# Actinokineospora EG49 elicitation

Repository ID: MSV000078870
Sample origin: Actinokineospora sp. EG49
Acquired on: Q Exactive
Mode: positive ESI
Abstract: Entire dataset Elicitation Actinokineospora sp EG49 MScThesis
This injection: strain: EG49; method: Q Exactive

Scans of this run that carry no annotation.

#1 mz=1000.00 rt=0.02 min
BEGIN PEAKS
53.003[0.369]
55.055[0.183]
55.935[0.552]
56.943[0.105]
56.965[0.201]
57.070[0.252]
63.998[0.140]
67.054[0.158]
70.065[0.349]
71.929[0.124]
72.044[0.119]
72.937[0.911]
78.997[0.162]
81.070[0.107]
84.081[0.186]
84.960[0.106]
88.004[0.160]
88.076[0.091]
89.940[0.181]
90.948[0.295]
97.008[0.136]
98.984[1.000]
106.992[0.143]
113.964[0.741]
115.964[0.213]
116.972[0.144]
128.951[0.222]
149.023[0.191]
END PEAKS

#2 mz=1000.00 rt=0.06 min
BEGIN PEAKS
53.003[0.363]
55.055[0.178]
55.935[0.600]
56.943[0.140]
56.965[0.198]
57.070[0.248]
63.998[0.164]
67.054[0.147]
70.065[0.358]
72.044[0.120]
72.937[0.911]
78.997[0.142]
81.070[0.131]
84.081[0.219]
84.960[0.129]
87.004[0.217]
88.004[0.284]
89.940[0.135]
90.948[0.588]
97.008[0.200]
98.984[1.000]
106.992[0.143]
113.964[0.758]
115.964[0.242]
116.972[0.188]
128.951[0.238]
131.974[0.117]
149.023[0.216]
END PEAKS

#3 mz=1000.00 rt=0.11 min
BEGIN PEAKS
53.003[0.310]
55.055[0.162]
55.935[0.500]
56.943[0.157]
56.965[0.144]
57.070[0.223]
63.998[0.126]
70.065[0.306]
72.937[0.939]
74.998[0.117]
77.999[0.119]
78.997[0.122]
84.081[0.227]
84.960[0.112]
87.004[0.314]
88.004[0.270]
89.940[0.124]
90.948[0.673]
97.008[0.174]
98.984[1.000]
106.992[0.127]
108.958[0.155]
113.964[0.848]
115.964[0.239]
116.972[0.156]
128.951[0.201]
131.974[0.147]
149.023[0.204]
END PEAKS

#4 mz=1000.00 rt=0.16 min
BEGIN PEAKS
53.003[0.243]
55.055[0.118]
55.935[0.318]
56.943[0.217]
56.965[0.096]
57.070[0.146]
67.054[0.090]
70.065[0.218]
72.044[0.079]
72.937[0.927]
74.998[0.098]
77.999[0.167]
84.081[0.137]
87.004[0.387]
88.004[0.170]
89.940[0.091]
90.948[0.709]
97.008[0.105]
98.984[0.714]
99.948[0.109]
106.992[0.081]
108.958[0.201]
113.964[1.000]
115.964[0.133]
116.972[0.102]
128.951[0.104]
131.974[0.202]
149.023[0.143]
END PEAKS

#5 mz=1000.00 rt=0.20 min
BEGIN PEAKS
53.003[0.099]
55.055[0.056]
55.935[0.139]
56.943[0.174]
56.965[0.075]
57.070[0.077]
70.065[0.124]
72.937[0.704]
74.998[0.056]
77.999[0.211]
78.997[0.064]
84.081[0.082]
84.960[0.060]
87.004[0.476]
88.004[0.100]
88.076[0.071]
89.002[0.055]
89.940[0.058]
90.948[0.523]
97.008[0.075]
98.984[0.309]
99.948[0.097]
106.992[0.059]
108.958[0.182]
113.964[1.000]
115.964[0.069]
131.974[0.208]
149.023[0.068]
END PEAKS

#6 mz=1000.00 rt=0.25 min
BEGIN PEAKS
53.003[0.149]
55.055[0.071]
55.935[0.176]
56.943[0.255]
56.965[0.052]
57.070[0.111]
67.054[0.059]
70.065[0.168]
71.929[0.048]
72.937[0.839]
74.998[0.053]
77.999[0.191]
78.997[0.051]
84.081[0.089]
87.004[0.419]
88.004[0.102]
89.940[0.057]
90.948[0.650]
97.008[0.063]
98.984[0.409]
99.948[0.112]
108.958[0.182]
113.964[1.000]
115.964[0.076]
116.972[0.067]
118.943[0.056]
131.974[0.199]
149.023[0.081]
END PEAKS

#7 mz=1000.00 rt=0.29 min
BEGIN PEAKS
53.003[0.118]
55.055[0.056]
55.935[0.160]
56.943[0.233]
56.965[0.059]
57.070[0.086]
63.998[0.051]
67.935[0.047]
70.065[0.131]
72.937[0.834]
77.999[0.203]
84.081[0.085]
87.004[0.438]
88.004[0.120]
89.940[0.062]
90.948[0.599]
97.008[0.061]
98.984[0.371]
99.948[0.133]
106.992[0.049]
108.958[0.181]
111.968[0.048]
113.964[1.000]
115.964[0.092]
116.972[0.062]
118.943[0.059]
131.974[0.202]
149.023[0.070]
END PEAKS

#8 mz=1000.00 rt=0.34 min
BEGIN PEAKS
53.003[0.125]
55.055[0.066]
55.935[0.133]
56.943[0.251]
56.965[0.055]
57.070[0.103]
67.054[0.051]
70.065[0.148]
72.937[0.813]
74.998[0.053]
77.999[0.191]
78.997[0.058]
84.081[0.106]
84.960[0.052]
87.004[0.472]
88.004[0.102]
89.940[0.063]
90.948[0.582]
97.008[0.051]
98.984[0.389]
99.948[0.110]
106.992[0.052]
108.958[0.189]
113.964[1.000]
115.964[0.077]
116.972[0.053]
131.974[0.187]
149.023[0.067]
END PEAKS

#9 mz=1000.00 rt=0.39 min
BEGIN PEAKS
53.003[0.143]
55.055[0.078]
55.935[0.141]
56.943[0.265]
56.965[0.071]
57.070[0.116]
70.065[0.163]
72.937[0.805]
74.998[0.059]
77.999[0.195]
78.997[0.058]
84.081[0.102]
84.960[0.062]
87.004[0.462]
88.004[0.095]
88.076[0.060]
90.948[0.574]
97.008[0.065]
98.984[0.441]
99.948[0.134]
106.992[0.064]
108.958[0.206]
113.964[1.000]
115.964[0.090]
116.972[0.058]
118.943[0.057]
131.974[0.210]
149.023[0.102]
END PEAKS

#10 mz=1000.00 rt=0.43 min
BEGIN PEAKS
53.003[0.163]
55.055[0.068]
55.935[0.141]
56.943[0.207]
56.965[0.071]
57.070[0.121]
63.998[0.068]
67.054[0.056]
70.065[0.195]
72.044[0.062]
72.937[0.759]
77.999[0.203]
78.997[0.057]
84.081[0.116]
87.004[0.436]
88.004[0.114]
88.076[0.067]
90.948[0.640]
97.008[0.071]
98.984[0.494]
99.948[0.113]
106.992[0.060]
108.958[0.176]
113.964[1.000]
115.964[0.085]
116.972[0.055]
131.974[0.187]
149.023[0.101]
END PEAKS

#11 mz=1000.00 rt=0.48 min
BEGIN PEAKS
53.003[0.203]
55.055[0.095]
55.935[0.150]
56.943[0.264]
56.965[0.091]
57.070[0.150]
63.998[0.094]
67.054[0.073]
70.065[0.215]
72.044[0.079]
72.937[0.774]
77.999[0.215]
78.997[0.082]
84.081[0.139]
84.960[0.083]
87.004[0.417]
88.004[0.103]
88.076[0.077]
90.948[0.600]
97.008[0.097]
98.984[0.560]
99.948[0.123]
106.992[0.077]
108.958[0.172]
113.964[1.000]
115.964[0.105]
131.974[0.207]
149.023[0.123]
END PEAKS

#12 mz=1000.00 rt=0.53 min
BEGIN PEAKS
53.003[0.206]
55.055[0.110]
55.935[0.156]
56.943[0.243]
56.965[0.105]
57.070[0.135]
63.000[0.071]
63.998[0.098]
67.054[0.085]
70.065[0.247]
72.044[0.078]
72.937[0.760]
77.999[0.199]
78.997[0.086]
84.081[0.166]
87.004[0.416]
88.004[0.115]
88.076[0.078]
90.948[0.621]
97.008[0.119]
98.984[0.688]
99.948[0.137]
106.992[0.093]
108.958[0.187]
113.964[1.000]
115.964[0.072]
131.974[0.200]
149.023[0.145]
END PEAKS

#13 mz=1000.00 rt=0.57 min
BEGIN PEAKS
53.003[0.249]
55.055[0.104]
55.935[0.180]
56.943[0.261]
56.965[0.110]
57.070[0.162]
63.998[0.079]
67.054[0.089]
70.065[0.232]
72.044[0.080]
72.937[0.837]
77.999[0.174]
78.997[0.112]
84.081[0.184]
84.960[0.086]
87.004[0.459]
88.004[0.119]
88.076[0.085]
90.948[0.647]
97.008[0.107]
98.984[0.707]
99.948[0.145]
106.992[0.085]
108.958[0.220]
113.964[1.000]
115.964[0.093]
131.974[0.192]
149.023[0.165]
END PEAKS

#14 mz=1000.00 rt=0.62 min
BEGIN PEAKS
53.003[0.239]
55.055[0.102]
55.935[0.158]
56.943[0.227]
56.965[0.107]
57.070[0.154]
63.998[0.083]
67.054[0.090]
70.065[0.258]
72.045[0.087]
72.937[0.773]
77.999[0.194]
78.997[0.101]
84.081[0.169]
84.960[0.082]
87.004[0.432]
88.004[0.116]
88.076[0.084]
90.948[0.606]
97.008[0.116]
98.984[0.696]
99.948[0.136]
106.992[0.104]
108.958[0.187]
113.964[1.000]
115.964[0.082]
131.974[0.174]
149.023[0.159]
END PEAKS

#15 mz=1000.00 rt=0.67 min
BEGIN PEAKS
53.003[0.260]
55.055[0.104]
55.935[0.158]
56.943[0.190]
56.965[0.124]
57.070[0.138]
63.998[0.094]
67.054[0.089]
70.065[0.261]
72.044[0.089]
72.937[0.753]
77.999[0.203]
78.997[0.113]
84.081[0.164]
84.960[0.088]
87.004[0.442]
88.004[0.093]
88.076[0.080]
90.948[0.655]
97.008[0.118]
98.984[0.746]
99.948[0.118]
106.992[0.097]
108.958[0.193]
113.964[1.000]
115.964[0.085]
131.974[0.147]
149.023[0.161]
END PEAKS

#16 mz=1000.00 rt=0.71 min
BEGIN PEAKS
53.003[0.293]
55.055[0.156]
55.935[0.186]
56.943[0.257]
56.965[0.134]
57.070[0.197]
63.998[0.105]
67.054[0.108]
70.065[0.292]
72.044[0.107]
72.937[0.786]
77.999[0.231]
78.997[0.117]
84.081[0.194]
84.960[0.102]
87.004[0.425]
88.004[0.125]
88.076[0.123]
90.948[0.643]
97.008[0.150]
98.984[0.826]
99.948[0.142]
106.992[0.130]
108.958[0.185]
113.964[1.000]
115.964[0.100]
131.974[0.181]
149.023[0.189]
END PEAKS

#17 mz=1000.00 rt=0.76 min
BEGIN PEAKS
53.003[0.295]
55.055[0.154]
55.935[0.172]
56.943[0.250]
56.965[0.133]
57.070[0.223]
63.998[0.141]
67.054[0.120]
70.065[0.396]
72.044[0.119]
72.937[0.717]
77.999[0.194]
78.997[0.119]
84.081[0.202]
84.960[0.110]
86.096[0.106]
87.004[0.405]
88.004[0.100]
88.076[0.115]
90.948[0.545]
97.008[0.102]
98.984[0.917]
99.948[0.123]
106.992[0.135]
108.958[0.189]
113.964[1.000]
131.974[0.164]
149.023[0.184]
END PEAKS

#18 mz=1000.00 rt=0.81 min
BEGIN PEAKS
53.003[0.281]
55.055[0.122]
55.935[0.170]
56.943[0.207]
56.965[0.136]
57.070[0.195]
63.998[0.100]
67.054[0.099]
70.065[0.311]
72.044[0.102]
72.937[0.758]
77.999[0.193]
78.997[0.120]
84.081[0.196]
84.960[0.096]
87.004[0.435]
88.004[0.119]
88.076[0.105]
90.948[0.631]
97.008[0.115]
98.984[0.833]
99.948[0.123]
106.992[0.125]
108.958[0.177]
113.964[1.000]
115.964[0.080]
131.974[0.167]
149.023[0.186]
END PEAKS

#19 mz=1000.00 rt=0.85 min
BEGIN PEAKS
53.003[0.272]
55.055[0.130]
55.935[0.184]
56.943[0.220]
56.965[0.165]
57.070[0.193]
63.000[0.081]
63.998[0.123]
67.054[0.114]
70.065[0.315]
72.045[0.116]
72.937[0.700]
77.999[0.233]
78.997[0.131]
84.081[0.196]
84.960[0.119]
87.004[0.393]
88.004[0.104]
88.076[0.109]
90.948[0.676]
97.008[0.148]
98.984[0.835]
99.948[0.115]
106.992[0.124]
108.958[0.176]
113.964[1.000]
131.974[0.187]
149.023[0.186]
END PEAKS

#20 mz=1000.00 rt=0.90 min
BEGIN PEAKS
53.003[0.297]
55.055[0.123]
55.935[0.172]
56.943[0.241]
56.965[0.150]
57.070[0.195]
63.998[0.123]
67.054[0.099]
70.065[0.298]
72.044[0.123]
72.937[0.737]
77.999[0.187]
78.997[0.131]
84.081[0.216]
84.960[0.121]
87.004[0.406]
88.004[0.107]
88.076[0.108]
90.948[0.607]
97.008[0.114]
98.984[0.853]
99.948[0.145]
106.992[0.140]
108.958[0.187]
113.964[1.000]
115.964[0.092]
131.974[0.163]
149.023[0.184]
END PEAKS

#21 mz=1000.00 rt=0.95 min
BEGIN PEAKS
53.003[0.310]
55.055[0.135]
55.935[0.184]
56.943[0.221]
56.965[0.141]
57.070[0.195]
63.998[0.115]
67.054[0.104]
70.065[0.255]
72.044[0.125]
72.937[0.722]
77.999[0.200]
78.997[0.101]
84.081[0.209]
84.960[0.101]
87.004[0.400]
88.004[0.120]
88.076[0.125]
90.948[0.569]
97.008[0.090]
98.984[0.844]
99.948[0.113]
106.992[0.084]
108.958[0.175]
113.964[1.000]
115.964[0.098]
131.974[0.172]
149.023[0.186]
END PEAKS

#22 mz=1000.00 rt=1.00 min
BEGIN PEAKS
53.003[0.320]
55.055[0.139]
55.935[0.178]
56.943[0.232]
56.965[0.245]
57.070[0.228]
63.998[0.127]
67.054[0.124]
70.065[0.298]
71.029[0.192]
72.044[0.117]
72.937[0.746]
77.999[0.197]
78.997[0.097]
81.070[0.106]
84.081[0.237]
84.960[0.215]
87.004[0.402]
88.004[0.119]
88.076[0.121]
90.948[0.591]
98.984[0.971]
99.948[0.149]
106.992[0.103]
108.958[0.163]
113.964[1.000]
131.974[0.157]
149.023[0.226]
END PEAKS

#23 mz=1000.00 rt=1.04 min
BEGIN PEAKS
53.003[0.323]
55.055[0.129]
55.935[0.145]
56.943[0.221]
56.965[0.332]
57.070[0.180]
63.998[0.119]
67.054[0.120]
70.065[0.235]
71.029[0.226]
72.937[0.732]
77.999[0.183]
78.997[0.117]
84.081[0.208]
84.960[0.286]
87.004[0.449]
88.004[0.095]
88.076[0.093]
90.948[0.590]
97.008[0.094]
98.984[0.945]
99.948[0.120]
106.992[0.101]
108.958[0.163]
113.964[1.000]
115.964[0.090]
131.974[0.116]
149.023[0.157]
END PEAKS

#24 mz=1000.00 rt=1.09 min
BEGIN PEAKS
53.003[0.204]
55.055[0.068]
55.935[0.081]
56.943[0.129]
56.965[0.148]
57.070[0.101]
63.998[0.244]
67.054[0.063]
70.065[0.157]
71.029[0.065]
72.937[0.421]
77.999[0.104]
84.081[0.108]
84.960[0.094]
87.004[0.194]
90.948[0.328]
92.024[0.143]
94.040[0.127]
98.984[0.518]
99.948[0.072]
106.992[0.060]
108.958[0.088]
113.964[0.552]
119.035[1.000]
131.974[0.062]
136.062[0.845]
137.046[0.162]
149.023[0.083]
END PEAKS

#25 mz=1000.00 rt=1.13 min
BEGIN PEAKS
53.003[0.023]
53.039[0.065]
55.018[0.019]
61.011[0.112]
62.019[0.060]
62.990[0.077]
63.998[1.000]
65.994[0.043]
67.029[0.044]
68.013[0.013]
70.065[0.021]
71.930[0.011]
72.937[0.029]
79.021[0.308]
80.050[0.055]
90.948[0.016]
92.025[0.104]
94.040[0.087]
96.045[0.028]
98.984[0.044]
108.045[0.161]
109.051[0.025]
113.964[0.024]
119.035[0.621]
120.039[0.023]
136.062[0.665]
137.046[0.085]
137.065[0.022]
END PEAKS

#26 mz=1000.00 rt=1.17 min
BEGIN PEAKS
53.039[0.013]
61.011[0.135]
62.019[0.055]
62.990[0.074]
63.998[1.000]
65.994[0.048]
79.021[0.560]
80.049[0.016]
81.017[0.017]
92.024[0.015]
94.040[0.012]
108.044[0.035]
119.035[0.122]
136.062[0.203]
END PEAKS

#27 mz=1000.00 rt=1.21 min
BEGIN PEAKS
61.011[0.143]
62.019[0.060]
62.990[0.072]
63.998[1.000]
65.994[0.047]
79.021[0.695]
80.025[0.011]
81.017[0.026]
108.044[0.018]
119.035[0.060]
136.062[0.133]
END PEAKS

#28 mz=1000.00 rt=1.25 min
BEGIN PEAKS
61.011[0.170]
62.019[0.060]
62.990[0.065]
63.998[1.000]
65.994[0.043]
79.021[0.902]
80.024[0.013]
81.017[0.033]
108.044[0.013]
119.035[0.023]
136.062[0.070]
END PEAKS

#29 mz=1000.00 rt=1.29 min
BEGIN PEAKS
61.011[0.141]
62.019[0.055]
62.990[0.073]
63.998[1.000]
65.994[0.047]
79.021[0.581]
81.017[0.020]
119.035[0.018]
136.062[0.055]
END PEAKS

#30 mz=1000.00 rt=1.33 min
BEGIN PEAKS
61.011[0.149]
62.019[0.066]
62.990[0.072]
63.998[1.000]
65.994[0.051]
79.021[0.620]
80.024[0.010]
81.017[0.024]
119.035[0.013]
136.062[0.036]
END PEAKS

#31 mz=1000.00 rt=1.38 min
BEGIN PEAKS
61.011[0.140]
62.019[0.064]
62.990[0.077]
63.998[1.000]
65.994[0.052]
79.021[0.535]
81.017[0.021]
136.062[0.014]
END PEAKS

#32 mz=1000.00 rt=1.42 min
BEGIN PEAKS
61.011[0.142]
62.019[0.058]
62.990[0.073]
63.998[1.000]
65.994[0.051]
79.021[0.561]
81.017[0.018]
END PEAKS

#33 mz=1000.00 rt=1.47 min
BEGIN PEAKS
61.011[0.132]
62.019[0.060]
62.990[0.077]
63.998[1.000]
65.994[0.053]
79.021[0.469]
81.017[0.015]
END PEAKS

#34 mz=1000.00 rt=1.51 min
BEGIN PEAKS
61.011[0.119]
62.019[0.058]
62.990[0.082]
63.998[1.000]
65.994[0.052]
79.021[0.392]
81.017[0.016]
98.984[0.015]
END PEAKS

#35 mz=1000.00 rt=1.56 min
BEGIN PEAKS
59.967[0.011]
61.011[0.114]
62.019[0.053]
62.990[0.081]
63.998[1.000]
65.994[0.050]
70.065[0.010]
79.021[0.388]
81.017[0.014]
98.984[0.015]
END PEAKS

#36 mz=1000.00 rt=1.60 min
BEGIN PEAKS
61.011[0.113]
62.019[0.048]
62.990[0.081]
63.998[1.000]
65.994[0.049]
70.065[0.011]
79.021[0.372]
81.017[0.012]
98.984[0.013]
136.062[0.077]
END PEAKS

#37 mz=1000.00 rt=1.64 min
BEGIN PEAKS
61.011[0.123]
62.019[0.057]
62.990[0.079]
63.998[1.000]
65.994[0.051]
70.065[0.010]
79.021[0.459]
80.049[0.011]
81.017[0.016]
136.062[0.092]
END PEAKS

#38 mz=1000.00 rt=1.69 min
BEGIN PEAKS
61.011[0.125]
62.019[0.061]
62.990[0.074]
63.998[1.000]
65.994[0.048]
70.065[0.016]
79.021[0.413]
80.049[0.014]
81.017[0.012]
86.060[0.012]
98.984[0.012]
119.035[0.011]
136.062[0.091]
END PEAKS

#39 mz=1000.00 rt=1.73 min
BEGIN PEAKS
61.011[0.122]
62.019[0.058]
62.990[0.077]
63.998[1.000]
65.994[0.050]
70.065[0.024]
72.937[0.013]
79.021[0.388]
80.049[0.010]
81.017[0.014]
86.060[0.023]
98.984[0.023]
136.062[0.051]
END PEAKS

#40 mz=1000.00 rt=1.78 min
BEGIN PEAKS
53.003[0.011]
61.011[0.121]
62.019[0.057]
62.990[0.072]
63.998[1.000]
65.994[0.044]
70.065[0.035]
72.937[0.022]
79.021[0.356]
86.060[0.010]
98.984[0.032]
113.030[0.013]
113.964[0.018]
136.062[0.021]
181.098[0.018]
END PEAKS

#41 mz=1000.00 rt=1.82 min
BEGIN PEAKS
61.011[0.125]
62.019[0.061]
62.990[0.077]
63.998[1.000]
65.994[0.049]
70.065[0.033]
72.937[0.019]
79.021[0.354]
81.017[0.012]
98.984[0.028]
113.964[0.015]
181.097[0.020]
END PEAKS

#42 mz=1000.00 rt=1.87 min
BEGIN PEAKS
53.003[0.011]
61.011[0.115]
62.019[0.053]
62.990[0.072]
63.998[1.000]
65.994[0.045]
70.065[0.074]
72.044[0.010]
72.937[0.027]
79.021[0.328]
90.948[0.013]
98.984[0.040]
113.964[0.026]
181.097[0.020]
END PEAKS

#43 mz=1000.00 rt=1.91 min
BEGIN PEAKS
53.003[0.015]
53.039[0.011]
61.011[0.118]
62.019[0.055]
62.990[0.077]
63.998[1.000]
65.994[0.045]
70.065[0.124]
72.044[0.020]
72.937[0.027]
79.021[0.325]
87.004[0.014]
90.948[0.014]
98.060[0.018]
98.984[0.051]
113.964[0.031]
169.097[0.011]
END PEAKS

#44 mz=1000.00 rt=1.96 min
BEGIN PEAKS
53.003[0.013]
61.011[0.126]
62.019[0.056]
62.990[0.076]
63.998[1.000]
65.994[0.047]
70.065[0.100]
72.044[0.019]
72.937[0.025]
79.021[0.355]
81.017[0.012]
90.948[0.011]
98.060[0.017]
98.984[0.038]
113.964[0.023]
END PEAKS

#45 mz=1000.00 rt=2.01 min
BEGIN PEAKS
53.003[0.017]
53.039[0.015]
61.011[0.109]
62.019[0.057]
62.990[0.080]
63.998[1.000]
65.994[0.047]
70.065[0.110]
71.929[0.010]
72.044[0.018]
72.937[0.033]
79.021[0.287]
81.033[0.012]
87.004[0.012]
90.948[0.018]
98.060[0.021]
98.984[0.051]
113.964[0.032]
END PEAKS

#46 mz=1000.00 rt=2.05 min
BEGIN PEAKS
61.011[0.123]
62.019[0.058]
62.990[0.076]
63.998[1.000]
65.994[0.050]
70.065[0.054]
72.937[0.020]
79.021[0.381]
98.984[0.029]
113.964[0.020]
END PEAKS

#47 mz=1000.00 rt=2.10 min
BEGIN PEAKS
53.003[0.011]
53.039[0.014]
61.011[0.120]
62.019[0.054]
62.990[0.076]
63.998[1.000]
65.994[0.047]
70.065[0.056]
72.937[0.027]
79.021[0.337]
81.017[0.010]
81.033[0.015]
90.948[0.015]
98.984[0.040]
113.964[0.023]
END PEAKS

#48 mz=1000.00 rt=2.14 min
BEGIN PEAKS
53.003[0.024]
53.039[0.034]
56.943[0.010]
57.070[0.010]
61.011[0.116]
62.019[0.052]
62.990[0.071]
63.998[1.000]
65.994[0.043]
70.065[0.066]
72.044[0.011]
72.937[0.044]
79.021[0.322]
81.033[0.035]
87.004[0.012]
90.948[0.024]
98.984[0.058]
109.028[0.022]
113.964[0.041]
149.023[0.011]
END PEAKS

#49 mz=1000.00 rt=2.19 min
BEGIN PEAKS
53.003[0.022]
53.039[0.053]
55.055[0.012]
56.943[0.013]
56.965[0.011]
57.070[0.012]
61.011[0.109]
62.019[0.056]
62.990[0.078]
63.998[1.000]
65.994[0.041]
70.065[0.060]
71.929[0.011]
72.044[0.012]
72.937[0.053]
77.999[0.011]
79.021[0.303]
81.034[0.065]
87.004[0.015]
90.948[0.027]
98.984[0.064]
109.028[0.050]
113.964[0.058]
149.023[0.011]
END PEAKS

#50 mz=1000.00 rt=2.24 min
BEGIN PEAKS
53.003[0.024]
53.039[0.075]
55.055[0.011]
56.943[0.011]
56.965[0.010]
57.070[0.014]
61.011[0.118]
62.019[0.058]
62.990[0.076]
63.998[1.000]
65.994[0.046]
70.065[0.063]
72.044[0.012]
72.937[0.047]
77.999[0.014]
79.021[0.305]
81.034[0.093]
87.004[0.017]
90.948[0.026]
98.984[0.062]
109.028[0.063]
113.964[0.054]
149.023[0.011]
END PEAKS

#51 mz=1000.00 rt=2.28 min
BEGIN PEAKS
53.003[0.025]
53.039[0.097]
55.055[0.010]
56.943[0.012]
56.965[0.012]
57.070[0.011]
61.011[0.113]
62.019[0.057]
62.990[0.068]
63.998[1.000]
65.994[0.042]
70.065[0.058]
72.937[0.050]
77.999[0.013]
79.021[0.319]
81.034[0.123]
84.081[0.013]
87.004[0.019]
90.948[0.025]
98.984[0.068]
109.028[0.082]
113.964[0.060]
120.056[0.017]
149.023[0.012]
END PEAKS
